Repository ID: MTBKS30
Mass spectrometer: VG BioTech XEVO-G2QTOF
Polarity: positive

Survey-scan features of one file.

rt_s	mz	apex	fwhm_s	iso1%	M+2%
652	679.438	2.8e2	1	-	-
653	224.165	7.5e2	2	-	-
653	111.519	2.8e2	1	-	-
653	445.121	4.9e2	1	-	-
653	570.585	4.1e2	1	-	-
653	223.993	3.6e2	1	-	-
653	254.152	2.9e2	1	-	-
653	265.253	4.8e2	4	-	-
653	369.231	4.6e2	1	28	-
653	153.126	4.1e2	1	-	-
653	317.209	3.5e2	2	-	-
653	438.373	3.5e2	1	-	-
653	731.346	3.3e2	1	-	-
653	599.646	5.6e2	1	-	-
653	223.989	4.3e2	1	-	-
653	635.413	3.2e2	2	-	-
653	299.262	3.0e2	1	-	-
653	547.366	3.9e2	1	-	-
653	599.616	3.2e2	1	-	-
653	421.347	3.7e2	1	-	-
653	509.405	3.5e2	1	-	-
653	513.339	3.1e2	3	-	-
653	139.986	2.8e2	1	-	-
653	369.224	3.6e2	1	-	-
653	614.487	3.1e2	1	-	-
654	153.128	5.4e2	5	-	-
654	415.283	3.0e2	1	-	-
654	255.233	7.5e2	1	-	-
654	297.243	6.9e2	6	-	-
654	591.387	4.6e2	4	-	-
654	279.229	4.6e2	3	-	-
654	510.426	3.4e2	1	-	-
654	503.336	5.8e2	4	33	-
654	223.989	3.5e2	4	-	-
654	466.409	3.3e2	2	-	-
654	510.436	2.7e2	3	-	-
654	547.356	5.5e2	1	-	-
654	710.436	3.9e2	1	-	-
654	547.372	3.2e2	3	-	-
654	422.356	3.0e2	0	-	-
